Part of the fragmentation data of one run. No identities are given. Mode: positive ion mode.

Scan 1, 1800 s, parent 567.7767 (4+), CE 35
pic 464.1262 / 13
pic 497.5310 / 35
pic 513.6860 / 11
pic 549.9344 / 11
pic 551.9348 / 22
pic 558.2104 / 11
pic 559.5311 / 19
pic 614.0102 / 15
pic 622.6734 / 75
pic 669.5822 / 10
pic 672.0441 / 76
pic 672.9627 / 11
pic 745.7961 / 83
pic 746.7451 / 12
pic 779.3855 / 14
pic 926.5913 / 12
pic 1887.7775 / 63
pic 1913.9906 / 12
pic 1946.4968 / 19
pic 1951.4719 / 69
pic 1955.5831 / 69
pic 1967.6823 / 32
pic 1970.1350 / 100
pic 1974.1447 / 59
pic 1987.3351 / 11
pic 1992.3263 / 61
pic 1997.8245 / 16
pic 1999.8566 / 12

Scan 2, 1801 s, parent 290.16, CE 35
pic 158.8620 / 7
pic 204.1472 / 54
pic 211.0905 / 6
pic 233.8553 / 2
pic 244.2419 / 2
pic 272.0865 / 10
pic 281.1491 / 100

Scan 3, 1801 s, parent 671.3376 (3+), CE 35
pic 458.3129 / 17
pic 590.9726 / 24
pic 627.1443 / 11
pic 632.6343 / 28
pic 641.9182 / 29
pic 647.8359 / 26
pic 660.4758 / 11
pic 713.4030 / 12
pic 780.3267 / 24
pic 843.9423 / 18
pic 844.5751 / 22
pic 885.4497 / 14
pic 893.8166 / 100
pic 894.7866 / 10
pic 915.5303 / 26
pic 916.5635 / 15
pic 969.7363 / 14
pic 1097.7290 / 19
pic 1098.7552 / 12
pic 1912.1760 / 34
pic 1914.8478 / 19
pic 1935.2644 / 15
pic 1941.4534 / 11
pic 1966.6664 / 27
pic 1986.6935 / 17
pic 1991.5804 / 61
pic 1993.8723 / 11
pic 1999.4202 / 23

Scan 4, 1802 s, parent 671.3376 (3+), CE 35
pic 458.5633 / 7
pic 585.3340 / 6
pic 590.8619 / 20
pic 632.6588 / 21
pic 641.9115 / 28
pic 642.6333 / 12
pic 648.0057 / 16
pic 660.1303 / 7
pic 780.0812 / 12
pic 843.9802 / 11
pic 844.5941 / 16
pic 879.7451 / 13
pic 884.8733 / 9
pic 893.8018 / 57
pic 894.8222 / 16
pic 915.5557 / 20
pic 916.5820 / 8
pic 969.6154 / 6
pic 1097.5565 / 13
pic 1098.6190 / 11
pic 1934.0422 / 6
pic 1954.2726 / 9
pic 1956.1967 / 7
pic 1963.3083 / 13
pic 1982.2601 / 14
pic 1984.5197 / 100
pic 1994.8820 / 41
pic 1999.2986 / 9

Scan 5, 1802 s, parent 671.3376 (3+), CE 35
pic 485.0771 / 9
pic 591.0744 / 25
pic 632.6132 / 26
pic 636.0481 / 9
pic 641.7843 / 33
pic 642.6016 / 41
pic 647.9992 / 22
pic 660.0862 / 11
pic 713.4813 / 13
pic 844.1667 / 28
pic 845.2309 / 14
pic 880.1218 / 14
pic 884.9300 / 15
pic 885.6697 / 12
pic 893.7947 / 100
pic 894.7180 / 24
pic 915.5595 / 22
pic 1097.5734 / 19
pic 1098.6168 / 9
pic 1915.2653 / 16
pic 1923.9148 / 10
pic 1947.3214 / 13
pic 1955.7477 / 9
pic 1962.3186 / 33
pic 1982.3458 / 25
pic 1986.7216 / 25
pic 1996.7673 / 15
pic 1997.4066 / 27

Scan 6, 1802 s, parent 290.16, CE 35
pic 147.0277 / 6
pic 204.1685 / 48
pic 207.0444 / 2
pic 211.0070 / 5
pic 232.8696 / 4
pic 262.2418 / 5
pic 272.1567 / 8
pic 281.1938 / 100
pic 282.0150 / 7
pic 283.2557 / 4

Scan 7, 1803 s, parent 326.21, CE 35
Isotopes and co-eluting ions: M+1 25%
pic 183.0677 / 13
pic 211.0930 / 100
pic 213.1532 / 39
pic 269.1381 / 3
pic 270.1928 / 4
pic 319.0111 / 4

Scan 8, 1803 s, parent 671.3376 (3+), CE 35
pic 549.2938 / 10
pic 590.8560 / 11
pic 632.5961 / 14
pic 633.9913 / 13
pic 636.2551 / 8
pic 642.0143 / 34
pic 642.7413 / 12
pic 643.7233 / 12
pic 648.0434 / 23
pic 653.1113 / 9
pic 660.1935 / 15
pic 713.4582 / 8
pic 730.6555 / 11
pic 780.2109 / 14
pic 843.9849 / 15
pic 844.7653 / 12
pic 893.8198 / 100
pic 894.7953 / 9
pic 915.5583 / 18
pic 916.6406 / 9
pic 1097.6619 / 14
pic 1917.9008 / 34
pic 1938.8083 / 21
pic 1959.8733 / 12
pic 1967.2482 / 12
pic 1981.5399 / 11
pic 1986.5114 / 36
pic 1998.5582 / 35

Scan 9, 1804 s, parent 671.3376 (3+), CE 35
pic 530.3964 / 9
pic 590.9160 / 30
pic 642.0270 / 26
pic 647.9708 / 24
pic 844.0366 / 17
pic 844.7313 / 12
pic 871.9963 / 12
pic 893.7486 / 56
pic 894.6138 / 19
pic 915.5880 / 28
pic 1872.6799 / 20
pic 1895.2362 / 11
pic 1905.5402 / 19
pic 1944.9861 / 36
pic 1950.7498 / 15
pic 1955.8787 / 22
pic 1957.5769 / 53
pic 1959.8582 / 11
pic 1960.9657 / 12
pic 1962.5476 / 17
pic 1963.8954 / 18
pic 1974.7068 / 10
pic 1983.8014 / 15
pic 1988.0970 / 29
pic 1988.7532 / 100
pic 1989.8751 / 57
pic 1991.6281 / 23
pic 1996.3905 / 43

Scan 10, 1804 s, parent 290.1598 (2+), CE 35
pic 158.9540 / 8
pic 204.1508 / 55
pic 210.9218 / 6
pic 229.1643 / 2
pic 264.7958 / 3
pic 272.0676 / 6
pic 274.6686 / 3
pic 281.1352 / 100
pic 298.3080 / 3
pic 351.2751 / 7
pic 357.9928 / 51
pic 369.2368 / 4
pic 415.0844 / 3

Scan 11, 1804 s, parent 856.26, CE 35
pic 656.8500 / 13
pic 672.1713 / 11
pic 683.8768 / 12
pic 711.0969 / 9
pic 722.1846 / 17
pic 725.9418 / 12
pic 729.6686 / 31
pic 730.5712 / 8
pic 731.6966 / 10
pic 776.4415 / 43
pic 780.4319 / 76
pic 781.6650 / 29
pic 785.3405 / 9
pic 792.7727 / 15
pic 803.2463 / 10
pic 804.7137 / 9
pic 819.8212 / 11
pic 820.7192 / 11
pic 826.6561 / 11
pic 828.0961 / 8
pic 828.9729 / 47
pic 829.7857 / 100
pic 830.4198 / 26
pic 832.5804 / 10
pic 834.8417 / 21
pic 841.6229 / 32
pic 845.0062 / 31
pic 847.0626 / 8

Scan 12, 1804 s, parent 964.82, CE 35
pic 621.5079 / 47
pic 689.8770 / 26
pic 738.5336 / 22
pic 774.4739 / 25
pic 796.0731 / 63
pic 819.1503 / 25
pic 847.2354 / 43
pic 876.9038 / 23
pic 897.4818 / 38
pic 898.6654 / 29
pic 899.2866 / 37
pic 899.9615 / 34
pic 900.6119 / 96
pic 917.5335 / 60
pic 919.3046 / 35
pic 921.7969 / 78
pic 925.0643 / 39
pic 926.5779 / 52
pic 930.7265 / 100
pic 931.5182 / 56
pic 935.0427 / 30
pic 936.1615 / 36
pic 938.6325 / 95
pic 939.9400 / 22
pic 942.5557 / 34
pic 946.2357 / 74
pic 947.7454 / 24
pic 956.2751 / 23

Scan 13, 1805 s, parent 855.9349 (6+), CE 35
pic 666.2358 / 22
pic 829.7474 / 33
pic 832.0126 / 19
pic 840.9146 / 17
pic 842.3155 / 19
pic 919.6333 / 19
pic 937.7764 / 29
pic 942.4924 / 16
pic 954.4056 / 15
pic 974.4549 / 17
pic 995.1984 / 40
pic 1039.6095 / 17
pic 1781.8752 / 27
pic 1831.3590 / 18
pic 1910.9578 / 19
pic 1926.1903 / 40
pic 1931.8717 / 37
pic 1943.8007 / 39
pic 1948.8920 / 17
pic 1955.8473 / 27
pic 1964.9714 / 77
pic 1972.6399 / 29
pic 1982.9027 / 30
pic 1984.9480 / 24
pic 1988.1683 / 28
pic 1991.3632 / 100
pic 1992.9812 / 16
pic 1996.3158 / 27

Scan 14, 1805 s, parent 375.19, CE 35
pic 225.9735 / 3
pic 244.0775 / 14
pic 321.7620 / 3
pic 339.0890 / 8
pic 340.1026 / 14
pic 357.1538 / 100
pic 358.0934 / 6

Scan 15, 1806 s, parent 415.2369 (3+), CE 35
pic 159.0189 / 5
pic 187.0934 / 6
pic 322.3419 / 12
pic 336.1700 / 9
pic 357.9891 / 5
pic 362.6559 / 5
pic 371.8764 / 16
pic 394.8034 / 5
pic 397.2433 / 6
pic 400.0714 / 5
pic 400.7021 / 3
pic 403.8238 / 20
pic 406.1820 / 4
pic 502.3575 / 9
pic 512.4208 / 4
pic 520.8211 / 13
pic 521.4369 / 6
pic 529.5732 / 100
pic 540.4266 / 5
pic 549.2636 / 8
pic 549.9639 / 3
pic 555.9816 / 4
pic 557.9260 / 8
pic 558.5419 / 7
pic 573.3990 / 11
pic 613.9837 / 3
pic 629.5294 / 4
pic 671.3975 / 4

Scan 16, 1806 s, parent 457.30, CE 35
pic 155.0238 / 8
pic 229.1336 / 87
pic 230.1143 / 10
pic 252.9952 / 29
pic 300.9563 / 8
pic 325.1357 / 24
pic 340.8054 / 6
pic 365.1266 / 7
pic 405.4490 / 12
pic 408.0859 / 23
pic 414.6702 / 26
pic 416.9531 / 15
pic 421.4265 / 18
pic 422.6707 / 8
pic 423.9121 / 21
pic 430.2896 / 41
pic 431.9487 / 65
pic 433.1726 / 20
pic 435.1260 / 100
pic 436.1018 / 11
pic 438.0155 / 17
pic 439.3681 / 31
pic 441.1033 / 24
pic 441.9625 / 31
pic 445.9348 / 28
pic 446.8873 / 18
pic 447.9143 / 98
pic 448.7330 / 15

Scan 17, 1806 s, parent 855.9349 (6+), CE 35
pic 729.8503 / 16
pic 780.3964 / 50
pic 781.0464 / 16
pic 793.1513 / 16
pic 826.9226 / 23
pic 829.7056 / 42
pic 831.8832 / 16
pic 841.3127 / 19
pic 844.5943 / 17
pic 845.8516 / 15
pic 877.7830 / 27
pic 894.8328 / 16
pic 910.1415 / 19
pic 923.9514 / 18
pic 942.0952 / 28
pic 958.6755 / 26
pic 995.6949 / 36
pic 1006.6609 / 74
pic 1007.6028 / 25
pic 1901.6464 / 16
pic 1932.9454 / 15
pic 1954.1310 / 25
pic 1969.2223 / 20
pic 1970.9954 / 56
pic 1973.5526 / 16
pic 1982.9368 / 20
pic 1990.0071 / 100
pic 1998.1224 / 18

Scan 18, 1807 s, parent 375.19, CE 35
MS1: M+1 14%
pic 132.1714 / 3
pic 225.9964 / 3
pic 244.1108 / 12
pic 339.1215 / 9
pic 340.1070 / 13
pic 357.1404 / 100
pic 358.1314 / 4

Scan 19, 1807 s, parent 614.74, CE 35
pic 237.0252 / 15
pic 251.8716 / 24
pic 400.3726 / 43
pic 470.0600 / 47
pic 503.8466 / 32
pic 509.7003 / 42
pic 512.4164 / 58
pic 514.5195 / 28
pic 522.8386 / 15
pic 536.9283 / 21
pic 541.4827 / 18
pic 542.4803 / 23
pic 554.8338 / 41
pic 556.4463 / 31
pic 571.4643 / 15
pic 574.3337 / 18
pic 579.4141 / 39
pic 583.2573 / 26
pic 584.6025 / 37
pic 591.5533 / 32
pic 595.5231 / 25
pic 596.7921 / 29
pic 597.4185 / 57
pic 600.9931 / 60
pic 602.6661 / 79
pic 604.1774 / 78
pic 605.0635 / 100
pic 605.7037 / 46

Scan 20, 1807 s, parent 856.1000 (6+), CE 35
pic 729.6696 / 20
pic 780.0857 / 19
pic 780.8209 / 21
pic 826.5173 / 27
pic 829.6033 / 49
pic 835.0206 / 19
pic 841.5972 / 14
pic 845.4520 / 18
pic 877.4890 / 14
pic 894.0994 / 18
pic 923.6697 / 15
pic 942.1755 / 33
pic 958.3790 / 60
pic 974.3369 / 20
pic 983.9490 / 14
pic 995.4299 / 41
pic 1006.9286 / 49
pic 1007.9460 / 15
pic 1040.2185 / 18
pic 1163.0464 / 21
pic 1861.3962 / 75
pic 1881.4314 / 27
pic 1942.9022 / 25
pic 1947.3616 / 100
pic 1957.0339 / 24
pic 1960.7623 / 26
pic 1967.2579 / 18
pic 1998.1282 / 18

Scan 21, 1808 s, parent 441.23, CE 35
pic 197.0495 / 8
pic 209.2558 / 3
pic 227.1509 / 28
pic 245.1169 / 17
pic 326.2329 / 100
pic 404.1421 / 2
pic 410.6899 / 4
pic 423.3117 / 5
pic 429.2455 / 2
pic 432.0990 / 4

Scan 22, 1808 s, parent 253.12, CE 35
pic 166.0577 / 100
pic 207.0776 / 49
pic 235.0595 / 79

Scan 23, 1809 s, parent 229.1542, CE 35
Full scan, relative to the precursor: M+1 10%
pic 86.0056 / 9
pic 115.9170 / 100

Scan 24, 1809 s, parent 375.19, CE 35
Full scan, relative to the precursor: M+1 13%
pic 225.9729 / 4
pic 244.0677 / 10
pic 339.0355 / 7
pic 340.0712 / 12
pic 357.1311 / 100
pic 358.1823 / 4

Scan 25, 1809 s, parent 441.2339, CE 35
pic 197.0646 / 6
pic 208.9900 / 2
pic 227.1306 / 25
pic 245.1436 / 16
pic 326.1829 / 100
pic 344.3281 / 2
pic 422.9414 / 4
pic 431.8304 / 3
pic 432.4647 / 3
pic 433.5225 / 2

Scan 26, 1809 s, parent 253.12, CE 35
pic 166.0046 / 100
pic 207.1258 / 57
pic 235.0383 / 93

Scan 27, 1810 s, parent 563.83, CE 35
pic 437.0684 / 91
pic 458.2670 / 28
pic 491.2414 / 37
pic 498.4625 / 18
pic 499.8181 / 42
pic 508.5908 / 55
pic 513.9698 / 45
pic 515.0123 / 44
pic 515.9657 / 38
pic 519.7336 / 48
pic 523.7181 / 20
pic 524.4662 / 22
pic 525.1074 / 18
pic 527.1805 / 54
pic 537.6533 / 24
pic 540.0618 / 47
pic 541.5701 / 37
pic 543.0157 / 24
pic 544.2161 / 32
pic 545.2636 / 58
pic 546.4506 / 47
pic 548.5070 / 26
pic 549.5810 / 18
pic 551.4087 / 100
pic 552.3047 / 51
pic 553.2862 / 39
pic 554.2900 / 91
pic 555.4902 / 50

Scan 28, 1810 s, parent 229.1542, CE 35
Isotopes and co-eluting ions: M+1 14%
pic 69.9434 / 2
pic 85.9894 / 4
pic 115.9181 / 100

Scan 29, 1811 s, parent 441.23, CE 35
pic 196.9742 / 9
pic 208.9432 / 3
pic 227.1481 / 42
pic 245.1051 / 18
pic 326.2230 / 100
pic 383.2347 / 5
pic 390.4030 / 3
pic 404.0542 / 4
pic 405.0459 / 3
pic 423.3418 / 5
pic 426.1436 / 4
pic 432.7865 / 4

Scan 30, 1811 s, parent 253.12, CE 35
pic 166.0580 / 100
pic 207.1029 / 46
pic 235.0552 / 74

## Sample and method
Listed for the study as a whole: food metagenome, blank sample
MS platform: LTQ-FT (Thermo Fisher Scientific)
Run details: food: Pork hum; organism: food metagenome
Title: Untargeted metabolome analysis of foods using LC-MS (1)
